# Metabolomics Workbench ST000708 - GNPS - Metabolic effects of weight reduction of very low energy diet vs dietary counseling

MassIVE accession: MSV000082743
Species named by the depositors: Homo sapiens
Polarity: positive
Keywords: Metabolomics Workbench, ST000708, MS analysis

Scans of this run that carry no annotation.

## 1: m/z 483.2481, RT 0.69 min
69.0467 (27); 89.0616 (4); 119.0841 (16); 135.0769 (8); 214.9889 (28); 230.8788 (8); 232.9217 (5); 300.9943 (5); 301.0126 (4); 302.9822 (4); 305.1135 (4); 363.0240 (21); 378.9555 (33); 415.2107 (32); 415.2549 (2); 422.9247 (8); 422.9544 (6); 423.2513 (6); 483.2490 (100)

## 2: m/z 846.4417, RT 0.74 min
119.0847 (13); 415.2121 (100); 432.2388 (34); 846.4405 (30)

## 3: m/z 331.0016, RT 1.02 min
80.9756 (8); 91.0543 (55); 92.0567 (18); 98.9845 (100); 149.0271 (5); 150.0276 (23); 150.9270 (8); 174.9873 (15); 176.9901 (45); 206.0927 (10); 220.9616 (7); 252.9952 (37); 255.0005 (11); 271.9407 (22); 287.0002 (12); 312.9328 (12); 314.1509 (50); 331.0062 (99)

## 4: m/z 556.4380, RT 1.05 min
89.0621 (6); 133.0854 (17); 371.2141 (2); 371.2289 (14); 371.2408 (4); 539.4232 (19); 556.4403 (100)

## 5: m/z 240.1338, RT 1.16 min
73.0320 (7); 85.0413 (23); 127.0868 (70); 149.0260 (13); 163.0749 (3); 180.9791 (7); 198.0936 (7); 198.1234 (6); 198.1529 (3); 223.0806 (3); 223.1091 (4); 240.1329 (100)

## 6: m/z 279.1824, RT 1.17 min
98.9760 (48); 121.0286 (5); 149.0231 (100); 158.9960 (21); 159.0324 (29); 201.0456 (10); 205.0853 (9); 219.0539 (8); 219.0897 (8)

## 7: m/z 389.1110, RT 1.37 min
149.0426 (34); 178.9545 (21); 190.9939 (8); 207.0338 (100); 222.9268 (8); 223.0628 (68); 253.0024 (9); 266.9430 (9); 268.9645 (19); 281.0508 (75); 284.9226 (14); 297.0792 (38); 326.8647 (10); 328.9180 (12); 328.9958 (17); 345.0122 (10); 345.0431 (8); 355.0682 (17); 371.0994 (12); 372.2065 (14); 372.3141 (16); 389.1137 (29)

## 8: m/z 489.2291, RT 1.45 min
105.0728 (42); 119.0491 (13); 280.9863 (4); 297.0298 (11); 306.8865 (9); 322.8806 (2); 322.9529 (5); 368.9349 (2); 369.1613 (5); 369.1787 (7); 384.9066 (7); 429.0938 (8); 489.2232 (100)

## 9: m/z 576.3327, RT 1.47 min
88.1129 (35); 447.2441 (2); 496.4144 (8); 559.3964 (2); 576.3289 (100)

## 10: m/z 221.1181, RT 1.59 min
57.0751 (4); 62.9849 (49); 82.9997 (38); 91.0581 (5); 98.9774 (84); 100.9725 (76); 100.9833 (17); 101.0073 (71); 143.0558 (50); 161.0067 (43); 161.0348 (57); 161.0965 (100); 162.9277 (29); 193.1594 (16); 203.0718 (16); 203.0839 (16); 203.1144 (64)

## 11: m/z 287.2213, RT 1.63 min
106.9625 (57); 111.1154 (32); 122.9962 (20); 128.9532 (83); 139.0009 (21); 141.9422 (21); 165.0368 (23); 167.0181 (43); 183.0509 (24); 199.1708 (43); 203.1401 (78); 227.0178 (33); 227.0944 (27); 228.1421 (27); 245.1505 (100); 252.2066 (70); 269.1569 (29); 269.2234 (29); 270.1691 (51); 270.2139 (47); 270.2503 (29); 270.2808 (76)

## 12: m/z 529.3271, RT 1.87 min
86.0980 (1); 104.1074 (8); 162.9469 (2); 181.0291 (1); 184.0732 (1); 203.0457 (1); 236.9909 (1); 240.1027 (1); 309.2123 (1); 316.9466 (1); 327.2866 (4); 433.2013 (2); 433.2719 (1); 445.1993 (5); 489.2354 (1); 490.7873 (1); 492.2825 (2); 492.3427 (14); 499.7913 (4); 527.6464 (1); 529.3274 (100)

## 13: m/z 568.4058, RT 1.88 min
184.0726 (11); 492.3438 (7); 510.3538 (100); 568.4053 (13)

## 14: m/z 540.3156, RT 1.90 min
104.1070 (21); 262.0814 (11); 445.1884 (20); 473.2533 (25); 473.2825 (15); 492.2701 (16); 540.3101 (100)

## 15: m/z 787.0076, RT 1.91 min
473.2599 (17); 532.3315 (100); 533.3315 (4); 787.0085 (26)

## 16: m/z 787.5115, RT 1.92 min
473.2615 (34); 474.2670 (16); 532.3339 (100); 533.3413 (49); 727.2749 (5); 787.5059 (28)

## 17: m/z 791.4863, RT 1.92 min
104.1071 (3); 184.0693 (2); 325.0445 (1); 341.3287 (1); 417.0109 (1); 492.3418 (6); 492.3635 (2); 510.3482 (17); 511.3535 (2); 532.3349 (1); 533.3375 (3); 536.8064 (1); 563.2682 (3); 563.2888 (3); 643.2363 (1); 643.2632 (1); 699.2772 (1); 731.2552 (3); 791.4838 (100)

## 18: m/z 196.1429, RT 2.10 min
69.9602 (10); 69.9706 (10); 71.9402 (8); 112.0521 (10); 113.9518 (100); 136.0227 (5); 141.9561 (5); 154.9782 (47)

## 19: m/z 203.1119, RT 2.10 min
60.0538 (7); 82.9989 (100); 83.0107 (14); 101.0114 (63); 101.9487 (5); 102.0887 (9); 102.0937 (15); 105.0700 (6); 142.9779 (16); 143.0529 (47); 161.0971 (8)

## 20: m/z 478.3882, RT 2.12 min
88.1129 (100)

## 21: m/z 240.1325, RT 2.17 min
73.0340 (3); 84.0840 (3); 85.0411 (30); 103.0360 (3); 105.0306 (3); 115.0109 (3); 127.0865 (59); 139.0145 (3); 149.0237 (11); 153.1113 (3); 163.0830 (3); 164.0788 (4); 179.9826 (7); 180.9787 (8); 195.1221 (3); 198.0900 (7); 198.1219 (6); 198.9457 (3); 205.1020 (4); 223.0819 (3); 223.1132 (7); 240.1349 (100)

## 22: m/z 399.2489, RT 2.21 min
101.0964 (8); 199.0685 (8); 199.0803 (4); 214.9598 (3); 256.9659 (34); 257.0073 (4); 279.2129 (4); 280.9237 (4); 299.1653 (42); 338.9656 (79); 338.9943 (37); 381.3138 (17); 381.3430 (4); 399.2539 (100)

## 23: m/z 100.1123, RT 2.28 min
55.0573 (100); 83.0874 (77); 100.1137 (93)

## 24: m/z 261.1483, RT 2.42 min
54.9874 (7); 98.9761 (100); 99.9783 (24); 139.0039 (6); 140.0019 (33); 140.0208 (6); 140.9648 (8); 141.0038 (23); 141.0398 (20); 157.0121 (6); 158.9947 (15); 159.0322 (23); 159.0696 (10); 159.9884 (8); 160.0094 (6); 160.0369 (24); 200.0617 (9); 200.9747 (13); 201.0237 (9); 201.0596 (19); 201.1031 (8); 220.0513 (9)

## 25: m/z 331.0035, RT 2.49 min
80.9736 (5); 91.0531 (18); 92.0587 (5); 98.9847 (100); 149.0233 (17); 150.0254 (12); 174.9898 (13); 176.9886 (36); 205.0835 (6); 206.0840 (14); 252.9975 (33); 254.9937 (16); 271.9401 (4); 286.9924 (4); 314.1479 (31); 331.0031 (86)

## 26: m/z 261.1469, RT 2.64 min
54.9894 (6); 98.9755 (100); 99.0107 (8); 99.9797 (31); 139.0043 (9); 140.0024 (25); 140.9608 (9); 140.9990 (8); 141.0055 (15); 141.0423 (20); 157.0109 (8); 158.9958 (15); 159.0323 (26); 160.0003 (12); 160.0334 (20); 200.0580 (6); 200.9793 (8); 201.0067 (8); 201.0208 (8); 201.0634 (16); 201.0954 (7); 220.0510 (7)

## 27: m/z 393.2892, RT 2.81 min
71.0878 (5); 149.0232 (100); 150.0268 (90); 151.0281 (54); 167.0339 (11); 168.0362 (13); 169.0379 (10); 272.9412 (5); 280.1654 (5); 281.1685 (10); 393.2921 (78)

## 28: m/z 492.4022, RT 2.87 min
100.1132 (4); 102.1282 (100); 251.0483 (7); 307.1089 (10); 363.1719 (26); 419.2339 (21); 475.2971 (36); 492.4035 (59)

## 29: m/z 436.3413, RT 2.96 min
113.1331 (4); 149.0229 (79); 167.0336 (12); 213.9346 (7); 271.9764 (18); 279.1582 (12); 376.0109 (6); 391.2815 (68); 419.3208 (5); 436.3397 (100)

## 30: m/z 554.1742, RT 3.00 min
207.0315 (12); 223.0633 (26); 266.9987 (22); 281.0502 (23); 297.0817 (5); 355.0695 (73); 371.1003 (100); 519.1372 (5); 537.1478 (8); 554.1752 (23)

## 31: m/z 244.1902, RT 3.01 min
82.9996 (31); 93.0729 (36); 101.0162 (38); 101.9508 (84); 121.1033 (36); 141.0874 (31); 142.9735 (54); 143.0608 (73); 167.0772 (29); 169.0904 (34); 173.1411 (45); 181.1599 (37); 183.9513 (100); 191.1362 (47); 208.1676 (46); 209.1472 (52); 226.1730 (63); 226.1870 (90); 227.0931 (73); 227.1300 (85); 227.1563 (30); 227.2007 (37)

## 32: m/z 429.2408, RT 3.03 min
102.1293 (5); 147.0620 (6); 176.9711 (3); 220.9974 (3); 262.9393 (12); 281.0218 (3); 322.9643 (2); 324.9814 (2); 341.0191 (23); 368.9132 (2); 368.9377 (5); 429.2405 (100)

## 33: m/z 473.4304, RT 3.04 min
88.1131 (98); 301.1448 (5); 413.2630 (100); 473.4336 (65)

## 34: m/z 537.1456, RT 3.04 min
207.0305 (12); 207.0411 (10); 223.0605 (21); 266.0254 (7); 266.9961 (51); 281.0489 (46); 282.0548 (41); 311.9163 (8); 312.9285 (8); 355.0691 (100); 371.1004 (72); 371.1332 (13); 372.9300 (17); 372.9466 (18); 416.0421 (16); 416.9021 (7); 430.8923 (9); 448.9211 (7); 492.9085 (10); 504.0923 (10); 504.1084 (4); 520.1354 (13)

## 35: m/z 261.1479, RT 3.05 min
98.9760 (100); 99.9781 (35); 139.0027 (23); 140.0038 (20); 140.9732 (9); 140.9791 (6); 141.0052 (27); 141.0427 (5); 158.9972 (10); 159.0298 (13); 159.0479 (6); 159.9919 (6); 160.0017 (10); 160.0356 (15); 184.0679 (6); 200.9964 (6); 201.0269 (6); 201.0584 (6); 201.1274 (4); 220.0585 (4); 244.1057 (7)

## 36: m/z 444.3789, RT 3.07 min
59.0622 (69); 59.0729 (9); 89.0583 (7); 100.1117 (5); 102.1286 (4); 185.1201 (13); 209.1148 (6); 233.1816 (9); 235.9767 (19); 277.2203 (14); 309.2029 (10); 309.2227 (13); 310.2141 (100); 315.1739 (38); 384.0627 (9); 384.2448 (28); 409.2519 (18); 427.2877 (6); 427.3120 (34); 427.3985 (6); 444.3794 (88)

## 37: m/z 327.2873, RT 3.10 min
71.0843 (4); 77.0437 (5); 98.9848 (93); 137.0216 (4); 146.9201 (4); 152.0641 (8); 153.0728 (4); 174.9916 (67); 215.0292 (21); 224.9671 (4); 233.0320 (5); 251.0001 (55); 251.0478 (11); 267.1525 (8); 310.1455 (6); 310.2218 (5); 327.2906 (100)

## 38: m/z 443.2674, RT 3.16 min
309.2098 (100); 383.2429 (11); 443.2675 (81)

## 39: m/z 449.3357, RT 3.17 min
59.0633 (54); 104.9931 (7); 315.2258 (10); 367.2808 (100); 389.2627 (20); 449.3384 (78)

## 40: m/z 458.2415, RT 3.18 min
145.9745 (3); 157.9705 (6); 169.9802 (7); 205.9983 (21); 324.1846 (63); 327.2901 (31); 342.1925 (4); 398.2250 (19); 440.2171 (7); 440.2368 (13); 458.2434 (100)

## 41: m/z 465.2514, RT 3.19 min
74.0967 (4); 213.0079 (3); 375.2487 (2); 391.2107 (36); 405.2349 (10); 448.1036 (22); 465.2501 (100)

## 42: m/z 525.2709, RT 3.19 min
213.0055 (8); 391.2111 (16); 405.2291 (4); 465.2469 (100); 525.2684 (33)

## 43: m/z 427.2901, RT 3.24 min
175.0364 (8); 175.0453 (18); 175.0566 (3); 262.9765 (3); 293.2398 (32); 379.2021 (12); 427.2906 (100)

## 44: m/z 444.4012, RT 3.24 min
59.0624 (22); 100.1123 (17); 309.2090 (39); 310.2143 (100); 315.1736 (6); 324.2308 (15); 384.2426 (5); 384.2527 (7); 384.2862 (5); 427.3118 (21); 444.4067 (12)

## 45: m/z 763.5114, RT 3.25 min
309.2074 (37); 383.2414 (20); 383.2569 (4); 401.2589 (15); 419.1927 (5); 419.2177 (5); 419.2331 (2); 419.2505 (4); 475.2959 (2); 616.4451 (3); 635.4656 (6); 635.4816 (3); 653.4867 (10); 653.5051 (13); 653.5369 (4); 690.4340 (2); 690.4500 (12); 690.5063 (4); 727.5023 (2); 727.5359 (43); 727.5682 (4); 763.5061 (100)

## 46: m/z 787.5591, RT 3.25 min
309.2116 (21); 383.2509 (10); 397.2906 (5); 401.2568 (7); 443.2690 (78); 635.4908 (9); 653.4963 (12); 727.5411 (31); 787.5593 (100)

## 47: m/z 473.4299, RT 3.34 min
88.1135 (23); 413.2662 (100); 473.4254 (21)

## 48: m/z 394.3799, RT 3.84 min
59.0630 (100); 84.0858 (5); 100.1130 (5); 149.0231 (50); 150.0268 (64); 151.0283 (77); 152.0302 (28); 167.0352 (6); 168.0351 (9); 169.0343 (10); 170.0388 (5); 195.1230 (11); 195.1390 (7); 229.9273 (5); 268.2055 (4); 271.9728 (5); 281.1624 (5); 282.1728 (5); 311.1274 (8); 333.9775 (5); 377.3203 (16); 394.3785 (90)

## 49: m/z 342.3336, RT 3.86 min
57.0736 (1); 88.1179 (2); 100.1183 (3); 102.1209 (2); 109.1033 (1); 180.9837 (2); 197.1309 (2); 222.0627 (1); 223.1093 (1); 253.2139 (1); 296.3275 (5); 314.3419 (28); 324.3267 (14); 324.3434 (2); 325.1102 (2); 325.1713 (2); 325.2909 (7); 342.3334 (100)

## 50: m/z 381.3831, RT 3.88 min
88.1130 (10); 101.0589 (6); 154.9356 (9); 172.9408 (51); 172.9779 (10); 195.1226 (10); 200.9595 (5); 200.9757 (24); 200.9961 (11); 201.0475 (5); 214.9902 (46); 216.9286 (11); 240.9900 (6); 258.9757 (6); 260.9495 (29); 261.0293 (11); 280.1018 (25); 280.1626 (9); 321.0384 (17); 321.0473 (10); 321.0896 (10); 381.3831 (100)

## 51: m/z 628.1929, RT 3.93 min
207.0316 (8); 223.0632 (24); 266.9985 (22); 281.0499 (20); 297.0815 (7); 341.0174 (19); 355.0686 (98); 371.1003 (100); 429.0880 (16); 445.1189 (26); 593.1580 (7); 611.1660 (5); 628.1921 (62)

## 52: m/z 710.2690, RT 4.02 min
100.1119 (21); 135.0636 (6); 197.0774 (4); 537.0166 (21); 599.0280 (13); 599.0554 (4); 615.0490 (1); 615.0606 (4); 650.0933 (1); 675.1082 (2); 710.2693 (100)

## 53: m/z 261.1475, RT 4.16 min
98.9756 (100); 99.9791 (22); 139.0105 (12); 140.0025 (30); 140.9665 (17); 141.0016 (19); 141.0328 (5); 141.0428 (11); 156.9857 (6); 158.9945 (14); 159.0301 (8); 159.0442 (6); 160.0001 (15); 160.0311 (18); 160.0417 (9); 199.0803 (10); 200.9654 (13); 201.0019 (7); 201.0624 (10); 201.0985 (19); 243.1554 (5); 244.1247 (7)

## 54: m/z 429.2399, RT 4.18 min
262.9363 (4); 264.9955 (8); 295.1917 (2); 306.9303 (6); 306.9587 (4); 308.9278 (4); 308.9489 (1); 341.0085 (3); 350.9081 (3); 368.8745 (2); 369.1090 (3); 429.2383 (100)

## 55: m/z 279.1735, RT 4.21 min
98.9761 (100); 149.0230 (46); 158.9962 (46); 159.0326 (64); 201.0459 (23); 219.0542 (20); 219.0891 (17)

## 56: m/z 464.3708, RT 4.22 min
74.0977 (88); 88.1132 (8); 147.0659 (5); 149.0286 (5); 207.0271 (4); 281.0565 (11); 299.9441 (4); 341.0300 (12); 342.9967 (7); 343.0162 (33); 343.0305 (11); 431.0814 (21); 447.1170 (37); 464.3715 (100)

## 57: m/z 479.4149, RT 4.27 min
88.1129 (100); 89.1161 (23)

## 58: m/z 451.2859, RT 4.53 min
389.2484 (17); 391.2672 (100); 451.2875 (72)

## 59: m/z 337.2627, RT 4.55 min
87.0469 (6); 98.9762 (8); 152.0469 (11); 174.9363 (6); 216.9492 (100); 216.9648 (21); 216.9844 (24); 235.1928 (7); 236.1407 (10); 253.1299 (10); 254.1516 (17); 277.0049 (7); 295.1372 (11)

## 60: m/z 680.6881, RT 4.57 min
343.3486 (100); 551.3235 (16); 607.3839 (7); 663.4404 (6); 663.4602 (7); 663.4851 (4); 680.6813 (58)

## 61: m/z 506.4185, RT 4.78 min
88.1134 (100); 116.1430 (12); 321.1280 (5); 377.1862 (12); 433.2402 (7); 489.3070 (29); 506.4187 (60)

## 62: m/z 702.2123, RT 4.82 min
207.0319 (5); 223.0625 (16); 266.9986 (15); 281.0505 (20); 297.0820 (10); 315.0929 (3); 341.0171 (32); 355.0695 (64); 371.1010 (60); 429.0881 (46); 445.1193 (44); 519.1370 (4); 667.1754 (14); 702.2120 (100)

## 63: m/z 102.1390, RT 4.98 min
60.0472 (100); 60.0837 (19)
